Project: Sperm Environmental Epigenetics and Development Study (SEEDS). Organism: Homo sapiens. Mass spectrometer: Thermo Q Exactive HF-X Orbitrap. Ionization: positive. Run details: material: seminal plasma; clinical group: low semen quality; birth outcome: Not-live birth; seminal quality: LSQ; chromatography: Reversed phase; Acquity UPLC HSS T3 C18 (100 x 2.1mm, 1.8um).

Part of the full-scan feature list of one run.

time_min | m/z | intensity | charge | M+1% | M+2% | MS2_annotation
0.52 | 84.960 | 3.5e8 | 1 | 1 | 1 |
0.52 | 204.134 | 1.5e8 | - | - | - | C8H18N3O3+
0.52 | 213.098 | 9.8e7 | - | - | - |
0.52 | 117.576 | 5.5e7 | - | - | - |
0.52 | 234.145 | 4.5e7 | - | - | - |
0.52 | 158.963 | 3.7e7 | - | - | - |
0.54 | 156.077 | 4.8e7 | - | - | - | C6H10N3O2+
0.57 | 226.952 | 3.1e8 | 1 | 3 | 1 |
0.57 | 90.977 | 2.0e8 | 1 | 1 | - |
0.57 | 169.095 | 5.9e7 | 1 | 6 | - |
0.57 | 174.938 | 3.9e7 | - | - | - |
0.57 | 258.899 | 3.7e7 | - | - | - |
0.58 | 122.925 | 3.8e7 | - | - | - |
0.60 | 175.119 | 8.7e8 | 1 | 7 | - |
0.60 | 156.077 | 1.7e8 | 1 | 7 | - | C6H10N3O2+
0.60 | 200.041 | 7.2e7 | - | - | - |
0.60 | 219.027 | 4.6e7 | - | - | - |
0.61 | 106.050 | 1.7e8 | 1 | 3 | - |
0.64 | 104.107 | 7.3e9 | 1 | 6 | 1 |
0.64 | 147.077 | 5.0e8 | - | - | - |
0.64 | 133.061 | 3.9e7 | - | - | - |
0.65 | 258.110 | 1.3e9 | - | - | - |
0.65 | 84.044 | 2.1e8 | - | - | - |
0.65 | 149.064 | 9.9e7 | - | - | - |
0.65 | 98.984 | 6.7e7 | - | - | - |
0.67 | 203.053 | 2.0e8 | 1 | 7 | - |
0.67 | 97.028 | 1.3e8 | 1 | 5 | - |
0.67 | 204.098 | 1.0e8 | 1 | 8 | - |
0.67 | 325.113 | 5.4e7 | - | - | - |
0.68 | 235.092 | 1.2e8 | 1 | 8 | - |
0.68 | 145.050 | 1.0e8 | 1 | 6 | - |
0.68 | 304.161 | 8.2e7 | - | - | - |
0.68 | 470.242 | 7.4e7 | - | - | - |
0.68 | 313.830 | 7.3e7 | - | - | - |
0.68 | 319.125 | 6.1e7 | - | - | - |
0.68 | 129.066 | 5.7e7 | - | - | - | C5H9N2O2+
0.68 | 99.044 | 3.7e7 | - | - | - |
0.69 | 186.076 | 1.6e8 | - | - | - | C8H12NO4+
0.69 | 90.055 | 8.5e7 | - | - | - |
0.69 | 327.146 | 8.4e7 | 3 | 41 | - |
0.69 | 490.215 | 7.1e7 | 2 | 48 | - |
0.69 | 134.081 | 6.8e7 | - | - | - |
0.69 | 244.079 | 5.7e7 | - | - | - |
0.69 | 205.082 | 3.7e7 | - | - | - | C7H13N2O5+
0.71 | 132.077 | 4.4e9 | - | - | - |
0.71 | 253.129 | 1.3e8 | 1 | 12 | - |
0.73 | 116.071 | 1.6e9 | - | - | - |
0.73 | 276.119 | 2.1e8 | 1 | 10 | - | C10H18N3O6+
0.73 | 144.066 | 1.2e8 | 1 | 6 | - | C6H10NO3+
0.73 | 96.044 | 4.3e7 | - | - | - |
0.74 | 204.087 | 9.2e8 | 1 | 9 | 1 | C8H14NO5+
0.74 | 222.097 | 4.0e8 | 1 | 9 | - | C8H16NO6+
0.74 | 376.146 | 3.4e8 | - | - | - | C13H22N5O8+
0.74 | 249.108 | 2.6e8 | 1 | 10 | - |
0.74 | 168.066 | 4.2e7 | - | - | - |
0.74 | 465.169 | 3.6e7 | - | - | - |
0.76 | 377.130 | 8.3e7 | 1 | 12 | - | C13H21N4O9+
0.76 | 504.205 | 7.1e7 | 1 | 18 | - | C18H30N7O10+
0.76 | 144.102 | 4.2e7 | - | - | - |
0.77 | 277.103 | 4.7e8 | 1 | 11 | - | .gamma.-Glutamyl-L-glutamic Acid, C10H16N2O7 [M+H]+
0.77 | 394.531 | 2.4e8 | 3 | 57 | - |
0.77 | 259.093 | 1.6e8 | 1 | 11 | - | C10H15N2O6+
0.77 | 258.145 | 1.3e8 | - | - | - |
0.77 | 296.150 | 1.2e8 | - | - | - |
0.77 | 591.293 | 1.2e8 | 2 | 55 | - |
0.77 | 230.114 | 1.1e8 | - | - | - |
0.77 | 336.140 | 1.0e8 | 1 | 13 | - |
0.77 | 296.401 | 6.4e7 | - | - | - |
0.77 | 131.118 | 5.4e7 | - | - | - | C6H15N2O+
0.77 | 395.846 | 4.6e7 | 3 | 53 | - |
0.77 | 597.761 | 4.1e7 | - | - | - |
0.80 | 215.016 | 1.3e8 | - | - | - |
0.80 | 175.024 | 8.1e7 | - | - | - | C6H7O6+
0.80 | 101.023 | 4.3e7 | - | - | - |
0.84 | 177.040 | 5.0e7 | 1 | 6 | - | C6H9O6+
0.84 | 112.051 | 4.4e7 | - | - | - |
0.90 | 118.086 | 3.8e9 | 1 | 0 | - |
0.90 | 72.081 | 5.5e8 | 1 | 5 | - |
0.90 | 112.051 | 2.5e8 | 1 | 4 | - |
0.90 | 244.093 | 1.2e8 | 1 | 9 | 1 |
0.95 | 118.086 | 3.6e9 | 1 | 0 | 1 |
0.95 | 72.081 | 5.2e8 | 1 | 5 | - |
0.95 | 119.090 | 2.1e8 | 1 | 5 | - |
0.99 | 204.123 | 2.0e9 | 1 | 10 | 1 | C9H18NO4+
0.99 | 230.114 | 2.2e8 | 1 | 10 | - |
0.99 | 318.823 | 4.5e7 | 3 | 49 | - |
0.99 | 196.061 | 4.1e7 | 1 | 9 | - |
1.04 | 378.151 | 1.2e9 | 1 | 15 | 2 | C14H24N3O9+
1.04 | 104.107 | 9.0e7 | - | - | - |
1.04 | 203.103 | 5.9e7 | 1 | 8 | - | C8H15N2O4+
1.04 | 158.118 | 4.5e7 | 1 | 8 | - | C8H16NO2+
1.06 | 368.167 | 3.6e7 | 2 | 26 | - |
1.06 | 358.775 | 3.6e7 | - | - | - |
1.08 | 319.140 | 3.5e8 | 1 | 16 | - |
1.08 | 358.374 | 7.7e7 | - | - | - |
1.08 | 447.716 | 6.9e7 | 2 | 48 | - |
1.08 | 447.967 | 6.7e7 | - | - | - |
1.08 | 358.575 | 6.4e7 | - | - | - |
1.08 | 373.172 | 4.8e7 | 1 | 15 | - | C15H25N4O7+
1.10 | 147.029 | 6.7e7 | - | - | - | C5H7O5+
1.10 | 133.032 | 5.0e7 | - | - | - | C5H9O2S+
1.13 | 129.018 | 1.0e9 | 1 | 5 | 1 | C5H5O4+
1.13 | 139.003 | 5.9e8 | 1 | 6 | 1 | C6H3O4+
1.13 | 147.029 | 4.6e8 | - | - | - | C5H7O5+
1.13 | 157.013 | 2.0e8 | 1 | 6 | 1 | C6H5O5+
1.13 | 111.008 | 2.0e8 | 1 | 5 | - | C5H3O3+
1.13 | 175.024 | 1.9e8 | 1 | 6 | 1 | C6H7O6+
1.13 | 193.034 | 1.8e8 | 1 | 6 | 1 | Citric acid, C6H8O7 [M+H]+
1.13 | 204.087 | 6.4e7 | - | - | - | C8H14NO5+
1.13 | 210.061 | 5.8e7 | 1 | 6 | - | Citric acid, C6H8O7 [M+NH4]+
1.13 | 87.008 | 4.8e7 | - | - | - |
1.13 | 407.043 | 4.6e7 | 1 | 14 | 3 |
1.13 | 208.060 | 4.1e7 | - | - | - | C10H10NO4+
1.15 | 465.183 | 4.6e7 | 1 | 17 | - | C17H29N4O11+
1.17 | 169.036 | 1.0e9 | 1 | 5 | 1 |
1.17 | 250.128 | 4.7e7 | 1 | 10 | - | C10H20NO6+
1.17 | 118.086 | 4.4e7 | - | - | - |
1.17 | 361.062 | 3.7e7 | 1 | 12 | - | C11H13N4O10+
1.19 | 187.108 | 1.4e8 | 1 | 9 | - |
1.19 | 244.079 | 3.7e7 | 1 | 9 | - | C8H15NNaO6+
1.21 | 215.016 | 1.1e9 | 1 | 7 | 1 |
1.23 | 147.029 | 2.7e8 | - | - | - | C5H7O5+
1.25 | 308.021 | 8.6e7 | 1 | 5 | 2 |
1.25 | 199.113 | 5.6e7 | - | - | - |
1.28 | 137.046 | 7.7e8 | 1 | 4 | - |
1.28 | 210.598 | 3.3e8 | 2 | 21 | - |
1.28 | 420.188 | 4.7e7 | 1 | 19 | - |
1.28 | 262.128 | 4.4e7 | 1 | 11 | - |
1.30 | 248.149 | 2.0e8 | 1 | 11 | - | CAR 4:0;O, C11H21NO5 [M+H]+
1.30 | 104.107 | 8.0e7 | - | - | - |
1.32 | 152.032 | 6.0e7 | - | - | - |
1.32 | 84.044 | 5.3e7 | 1 | 4 | - |
1.34 | 337.165 | 6.4e7 | 3 | 47 | - |
1.34 | 306.100 | 3.7e7 | - | - | - | C12H20NO6S+
1.36 | 166.072 | 5.9e8 | - | - | - | C6H8N5O+
1.36 | 177.058 | 2.8e8 | 1 | 7 | 3 | C7H13O3S+
1.36 | 159.047 | 1.5e8 | 1 | 7 | 4 | C7H11O2S+
1.36 | 335.097 | 1.2e8 | 1 | 9 | 7 |
1.36 | 135.011 | 1.1e8 | 1 | 3 | 3 | C4H7O3S+
1.38 | 235.061 | 5.5e8 | 1 | 6 | 3 |
1.38 | 269.161 | 4.0e7 | 1 | 12 | - |
1.40 | 104.107 | 7.5e7 | - | - | - |
1.41 | 130.050 | 4.3e8 | - | - | - |
1.43 | 217.118 | 5.2e7 | - | - | - | H-thr-pro-oh, C9H16N2O4 [M+H]+
1.43 | 197.006 | 3.8e7 | - | - | - |
1.46 | 266.640 | 1.3e8 | 2 | 22 | - |
1.47 | 310.140 | 3.3e9 | 1 | 15 | 1 | C14H20N3O5+
1.47 | 260.197 | 1.3e8 | - | - | - | H-Lys-Leu-OH, C12H25N3O3 [M+H]+
1.47 | 293.113 | 4.8e7 | 1 | 15 | - | C14H17N2O5+
1.49 | 259.104 | 1.4e8 | 1 | 9 | - | Acadesine, C9H14N4O5 [M+H]+
1.49 | 356.419 | 6.9e7 | - | - | - |
1.49 | 332.122 | 3.9e7 | - | - | - |
1.51 | 356.168 | 9.5e7 | 2 | 26 | - |
1.51 | 474.556 | 4.7e7 | 3 | 63 | - |
1.54 | 91.054 | 1.6e8 | 1 | 11 | - |
1.54 | 248.149 | 1.5e8 | - | - | - | CAR 4:0;O, C11H21NO5 [M+H]+
1.55 | 182.081 | 1.1e10 | 1 | 10 | 1 |
1.55 | 136.076 | 2.3e9 | 1 | 0 | - | C8H10NO+
1.55 | 165.055 | 2.0e9 | 1 | 10 | 1 |
1.55 | 119.049 | 5.5e8 | 1 | 8 | - |
1.55 | 147.044 | 4.5e8 | 1 | 9 | 1 | C9H7O2+
1.55 | 95.049 | 2.1e8 | 1 | 6 | - |
1.55 | 137.079 | 2.0e8 | 1 | 4 | - |
1.55 | 121.065 | 9.7e7 | 1 | 8 | 1 | C8H9O+
1.55 | 137.060 | 4.7e7 | 1 | 8 | - |
1.55 | 118.065 | 3.8e7 | 1 | 6 | - | C8H8N+
1.57 | 123.044 | 1.1e9 | - | - | - |
1.59 | 136.076 | 1.6e9 | 1 | 0 | - | C8H10NO+
1.65 | 104.107 | 5.1e7 | - | - | - |
1.67 | 113.035 | 2.3e8 | - | - | - |
1.69 | 365.167 | 6.1e7 | 2 | 29 | - |
1.71 | 113.035 | 1.9e9 | - | - | - |
1.71 | 288.203 | 5.5e8 | 1 | 12 | - |
1.71 | 245.077 | 4.1e8 | 1 | 10 | 1 |
1.71 | 267.059 | 3.1e8 | 1 | 10 | 1 |
1.71 | 86.096 | 6.4e7 | - | - | - |
1.74 | 132.102 | 5.8e9 | - | - | - |
1.76 | 86.096 | 1.5e9 | - | - | - |
1.81 | 448.204 | 6.7e7 | 1 | 17 | - | C17H30N5O9+
1.83 | 86.097 | 5.3e8 | 1 | 2 | - |
1.88 | 86.096 | 1.3e9 | 1 | 1 | - |
1.88 | 154.084 | 5.7e7 | 1 | 9 | - |
1.89 | 132.102 | 7.2e9 | 1 | 7 | - |
1.91 | 86.096 | 1.1e9 | - | - | - |
1.91 | 154.084 | 7.4e7 | 1 | 7 | - |
1.94 | 86.096 | 1.0e9 | - | - | - |
1.94 | 132.099 | 7.9e7 | 1 | 5 | 2 |
1.94 | 244.079 | 4.1e7 | 1 | 8 | - | C8H15NNaO6+
1.98 | 133.105 | 1.8e8 | - | - | - |
2.10 | 104.107 | 4.2e7 | - | - | - |
2.17 | 218.139 | 2.3e8 | 1 | 11 | 1 |
2.17 | 132.102 | 1.2e8 | - | - | - |
2.19 | 104.107 | 3.7e7 | - | - | - |
2.31 | 364.156 | 1.0e8 | 3 | 54 | - |
2.36 | 409.941 | 9.7e7 | 2 | 34 | - |
2.36 | 410.192 | 7.3e7 | - | - | - |
2.36 | 365.659 | 4.5e7 | 2 | 31 | - |
2.41 | 132.102 | 5.3e7 | - | - | - |
2.43 | 387.181 | 1.5e8 | 2 | 33 | - |
2.43 | 387.432 | 1.2e8 | - | - | - |
2.43 | 372.667 | 7.9e7 | 2 | 30 | - |
2.43 | 395.683 | 6.0e7 | 2 | 34 | - |
2.43 | 515.907 | 4.0e7 | 3 | 72 | - |
2.50 | 297.472 | 1.1e8 | 3 | 46 | - |
2.50 | 321.904 | 8.3e7 | 2 | 24 | - |
2.50 | 428.869 | 6.3e7 | 3 | 60 | - |
2.50 | 322.154 | 5.4e7 | - | - | - |
2.52 | 252.614 | 3.8e7 | 2 | 24 | - |
2.57 | 370.706 | 3.6e8 | 2 | 38 | - |
2.57 | 168.063 | 1.3e8 | 1 | 7 | - |
2.57 | 86.060 | 7.9e7 | 1 | 4 | - |
2.59 | 417.866 | 2.6e8 | 3 | 63 | - |
2.59 | 626.295 | 5.1e7 | 2 | 62 | - |
2.61 | 331.161 | 2.1e8 | 2 | 30 | - |
2.61 | 259.632 | 1.1e8 | 2 | 23 | - |
2.61 | 422.178 | 4.6e7 | 3 | 62 | - |
2.63 | 268.104 | 5.3e8 | 1 | 11 | - |
2.65 | 423.701 | 1.2e8 | - | - | - |
2.67 | 153.066 | 1.1e8 | 1 | 8 | - |
2.67 | 350.481 | 8.9e7 | 3 | 55 | - |
2.69 | 424.193 | 6.3e8 | 2 | 42 | - |
2.69 | 262.124 | 1.8e8 | 3 | 32 | - |
2.69 | 392.683 | 1.6e8 | 2 | 39 | - |
2.71 | 337.165 | 1.2e8 | 3 | 50 | - |
2.71 | 505.244 | 3.6e7 | 2 | 48 | - |
2.75 | 284.099 | 7.7e8 | 1 | 11 | - | C10H14N5O5+
2.75 | 153.060 | 7.0e7 | 1 | 3 | - |
2.77 | 269.088 | 1.1e8 | 1 | 11 | - |
2.77 | 395.682 | 4.8e7 | 2 | 33 | - |
2.80 | 287.177 | 1.9e8 | 2 | 25 | - |
2.81 | 363.680 | 1.3e8 | 2 | 35 | - |
2.81 | 291.135 | 7.7e7 | 3 | 40 | - |
2.83 | 262.165 | 1.1e8 | 1 | 13 | - | CAR 5:0;O, C12H23NO5 [M+H]+
2.83 | 304.150 | 8.0e7 | 1 | 14 | - |
2.90 | 424.193 | 2.0e8 | 2 | 40 | - |
2.94 | 331.179 | 7.1e7 | - | - | - |
2.94 | 375.115 | 5.1e7 | - | - | - |
2.96 | 253.118 | 3.2e8 | 1 | 13 | - |
2.96 | 257.113 | 5.4e7 | 1 | 12 | - | C11H17N2O5+
2.99 | 424.193 | 3.1e8 | 2 | 41 | - |
3.07 | 324.153 | 8.8e8 | 2 | 30 | - |
3.07 | 647.300 | 5.7e7 | 1 | 26 | - | C25H43N8O12+
3.16 | 334.677 | 3.9e7 | - | - | - |
3.18 | 249.076 | 4.8e7 | 1 | 7 | 3 |
3.23 | 267.134 | 2.3e8 | 1 | 14 | - |
3.23 | 400.170 | 5.0e7 | 2 | 33 | - |
3.25 | 437.714 | 5.3e7 | 2 | 46 | - |
3.25 | 437.965 | 4.7e7 | - | - | - |
3.32 | 274.165 | 1.9e8 | - | - | - | CAR 6:1;O, C13H23NO5 [M+H]+
3.32 | 564.584 | 4.2e7 | 1 | 13 | - |
3.34 | 439.182 | 1.8e8 | 1 | 20 | - | C19H27N4O8+
3.36 | 166.086 | 9.0e9 | 1 | 10 | - |
3.36 | 120.081 | 4.6e9 | 1 | 9 | - | C8H10N+
3.36 | 103.054 | 5.3e8 | 1 | 9 | - |
3.36 | 131.049 | 1.1e8 | 1 | 7 | - | C9H7O+
3.36 | 188.068 | 9.1e7 | 1 | 9 | - |
3.36 | 107.049 | 9.0e7 | 1 | 7 | - |
3.36 | 149.060 | 7.0e7 | 1 | 9 | - |
3.36 | 91.054 | 4.7e7 | 1 | 8 | 2 |
3.36 | 95.049 | 4.4e7 | - | - | - | C6H7O+
3.40 | 400.170 | 5.8e7 | 2 | 31 | - |
3.49 | 482.972 | 4.5e8 | - | - | - |
3.49 | 482.722 | 4.5e8 | 2 | 53 | - |
3.49 | 643.293 | 1.3e8 | 3 | 101 | - |
3.49 | 483.473 | 9.6e7 | - | - | - |
3.49 | 246.145 | 3.7e7 | 1 | 9 | - |
3.53 | 166.073 | 6.9e7 | - | - | - |
3.53 | 298.115 | 4.6e7 | - | - | - |
3.55 | 357.837 | 2.7e8 | 3 | 55 | - |
3.55 | 351.711 | 1.2e8 | 2 | 34 | - |
3.55 | 113.035 | 6.9e7 | - | - | - |
3.58 | 276.180 | 1.0e8 | - | - | - | CAR 6:0;O, C13H25NO5 [M+H]+
3.60 | 431.969 | 8.4e7 | 2 | 45 | - |
3.60 | 432.220 | 7.7e7 | - | - | - |
3.60 | 575.624 | 5.5e7 | 3 | 83 | - |
3.62 | 268.484 | 2.3e9 | 3 | 40 | - |
3.62 | 402.222 | 9.2e8 | 2 | 40 | - |
3.62 | 351.698 | 7.1e7 | 2 | 29 | - |
3.73 | 448.457 | 2.7e8 | 2 | 46 | - |
3.73 | 448.707 | 2.4e8 | - | - | - |
3.73 | 597.607 | 1.8e8 | 3 | 94 | - |
3.73 | 340.150 | 5.7e7 | - | - | - | C15H22N3O6+
3.73 | 449.208 | 4.4e7 | - | - | - |
3.75 | 232.154 | 3.7e9 | 1 | 10 | 1 |
3.75 | 492.232 | 6.3e7 | 2 | 49 | - |
3.75 | 492.483 | 5.4e7 | - | - | - |
3.77 | 311.124 | 1.7e8 | 1 | 15 | - | Glutamyltyrosine, C14H18N2O6 [M+H]+
3.80 | 274.165 | 1.5e8 | 1 | 13 | - | CAR 6:1;O, C13H23NO5 [M+H]+
3.80 | 262.645 | 5.3e7 | - | - | - |
3.82 | 249.076 | 1.8e8 | 1 | 7 | 3 |
3.91 | 245.647 | 2.1e9 | 2 | 25 | - |
3.91 | 412.977 | 9.1e8 | - | - | - |
3.91 | 413.228 | 8.0e8 | - | - | - |
3.91 | 490.287 | 1.2e8 | 1 | 22 | - | C21H40N5O8+
3.91 | 236.642 | 6.4e7 | - | - | - |
3.91 | 223.108 | 5.8e7 | - | - | - |
3.93 | 247.129 | 2.2e8 | 1 | 11 | - | aspartylleucine, C10H18N2O5 [M+H]+
3.97 | 429.122 | 4.5e7 | - | - | - |
4.07 | 398.474 | 2.2e9 | 2 | 39 | - |
4.07 | 398.723 | 1.8e9 | - | - | - |
4.07 | 530.962 | 4.6e8 | - | - | - |
4.07 | 399.224 | 2.8e8 | - | - | - |
4.10 | 494.911 | 4.2e7 | 3 | 70 | - |
4.17 | 279.134 | 1.7e8 | 1 | 15 | - | tyrosyl-proline, C14H18N2O4 [M+H]+
4.19 | 309.676 | 1.6e8 | 2 | 29 | - |
4.21 | 407.956 | 7.4e7 | - | - | - |
4.21 | 408.207 | 6.2e7 | - | - | - |
4.24 | 471.576 | 4.9e7 | 3 | 71 | - |
4.28 | 276.181 | 7.8e7 | - | - | - |
4.33 | 468.896 | 5.8e8 | 3 | 72 | - |
4.33 | 702.840 | 1.3e8 | 2 | 69 | - |
4.33 | 353.192 | 1.2e8 | 2 | 34 | - |
4.33 | 523.488 | 9.6e7 | - | - | - |
4.33 | 229.113 | 3.6e7 | 2 | 22 | - |
4.37 | 409.555 | 1.7e9 | 3 | 62 | - |
4.37 | 460.240 | 5.0e8 | 1 | 20 | 3 | C19H34N5O8+
4.37 | 613.828 | 3.4e8 | 2 | 64 | - |
4.37 | 482.222 | 4.2e7 | 1 | 19 | - | C19H33N5NaO8+
4.39 | 337.529 | 4.4e8 | 3 | 54 | - |
4.39 | 462.481 | 2.2e8 | 2 | 50 | - |
4.39 | 462.732 | 2.1e8 | - | - | - |
4.39 | 505.791 | 1.0e8 | 2 | 52 | - |
4.39 | 616.306 | 5.2e7 | 3 | 99 | - |
4.42 | 638.349 | 9.5e7 | - | - | - |
4.44 | 549.000 | 3.1e8 | - | - | - |
4.44 | 548.750 | 2.7e8 | 2 | 73 | - |
4.44 | 468.895 | 1.6e8 | 3 | 69 | - |
4.44 | 549.501 | 8.7e7 | - | - | - |
4.44 | 439.401 | 5.2e7 | - | - | - |
4.44 | 466.904 | 4.4e7 | - | - | - |
4.44 | 702.840 | 3.7e7 | - | - | - |
4.46 | 205.097 | 1.2e9 | 1 | 12 | - |
4.46 | 188.071 | 1.2e9 | 1 | 12 | - |
4.46 | 146.060 | 8.7e7 | - | - | - |
4.46 | 731.330 | 8.3e7 | 3 | 103 | - |
4.46 | 144.081 | 5.1e7 | - | - | - |
4.46 | 118.065 | 4.5e7 | - | - | - |
4.46 | 159.092 | 4.4e7 | - | - | - | C10H11N2+
4.48 | 384.115 | 1.9e8 | - | - | - | S-N6-succinyladenosine, C14H17N5O8 [M+H]+
4.48 | 520.015 | 7.6e7 | - | - | - |
4.48 | 328.170 | 5.8e7 | 3 | 42 | - |
4.52 | 668.305 | 7.0e7 | 2 | 61 | - |
4.52 | 541.773 | 4.1e7 | - | - | - |
4.52 | 541.522 | 3.8e7 | - | - | - |
4.54 | 229.155 | 2.4e8 | 1 | 12 | - |
4.54 | 589.294 | 6.8e7 | 1 | 25 | - |
4.54 | 295.151 | 4.9e7 | - | - | - |
4.54 | 331.197 | 4.2e7 | - | - | - |
4.61 | 432.209 | 1.3e9 | - | - | - | C17H30N5O8+
4.61 | 229.155 | 1.2e9 | - | - | - |
4.61 | 235.581 | 6.9e7 | 2 | 19 | - |
4.61 | 454.191 | 5.6e7 | 1 | 19 | - | C17H29N5NaO8+
4.61 | 201.123 | 4.8e7 | - | - | - | C9H17N2O3+
4.67 | 230.158 | 1.6e8 | 1 | 4 | - |
4.67 | 116.071 | 1.3e8 | 1 | 5 | - |
4.67 | 276.180 | 6.1e7 | - | - | - | CAR 6:0;O, C13H25NO5 [M+H]+
4.70 | 251.136 | 5.5e7 | 1 | 12 | - |
4.70 | 445.217 | 4.1e7 | - | - | - |
4.77 | 517.251 | 8.2e8 | - | - | - |
4.77 | 517.000 | 7.8e8 | 2 | 64 | - |
4.77 | 517.751 | 2.2e8 | - | - | - |
4.77 | 688.997 | 1.9e8 | 3 | 108 | - |
4.77 | 413.801 | 1.5e8 | - | - | - |
4.77 | 414.202 | 1.0e8 | - | - | - |
4.79 | 405.709 | 1.5e8 | - | - | - |
4.79 | 377.552 | 9.0e7 | 3 | 55 | - |
4.86 | 399.867 | 7.9e8 | - | - | - |
4.88 | 370.856 | 1.2e9 | 3 | 58 | - |
4.88 | 555.781 | 3.9e8 | 2 | 55 | - |
4.88 | 495.242 | 1.2e8 | 2 | 61 | - |
4.88 | 495.493 | 1.2e8 | - | - | - |
5.05 | 592.289 | 9.5e7 | - | - | - |
5.05 | 395.863 | 9.3e7 | - | - | - |
5.07 | 471.749 | 8.7e7 | 2 | 51 | - |
5.07 | 471.999 | 7.8e7 | - | - | - |
5.07 | 364.688 | 5.4e7 | 2 | 30 | - |
5.09 | 366.184 | 1.4e9 | 3 | 56 | - |
5.09 | 548.773 | 3.7e8 | 2 | 54 | - |
5.09 | 421.709 | 6.0e7 | - | - | - |
5.16 | 642.729 | 4.7e7 | - | - | - |
5.16 | 642.929 | 3.9e7 | - | - | - |
5.21 | 460.241 | 5.7e8 | 2 | 50 | - |
5.21 | 460.491 | 5.6e8 | - | - | - |
5.21 | 613.318 | 2.4e8 | 3 | 97 | - |
5.21 | 460.992 | 1.1e8 | - | - | - |
5.24 | 251.665 | 1.1e8 | - | - | - |
5.26 | 261.144 | 2.8e8 | - | - | - | gamma-Glutamylleucine, C11H20N2O5 [M+H]+
5.26 | 433.874 | 2.3e8 | 3 | 66 | - |
5.26 | 405.727 | 1.1e8 | - | - | - |
5.28 | 653.073 | 2.1e8 | - | - | - |
5.28 | 653.574 | 7.8e7 | - | - | - |
5.31 | 590.031 | 2.1e8 | - | - | - |
5.31 | 589.781 | 1.6e8 | 2 | 91 | - |
5.31 | 590.532 | 7.0e7 | - | - | - |
5.41 | 497.463 | 2.6e8 | - | - | - |
5.44 | 497.064 | 7.7e8 | - | - | - |
5.44 | 621.078 | 6.1e8 | - | - | - |
5.44 | 496.864 | 6.0e8 | - | - | - |
5.44 | 497.263 | 5.2e8 | - | - | - |
5.44 | 620.828 | 4.7e8 | 2 | 87 | - |
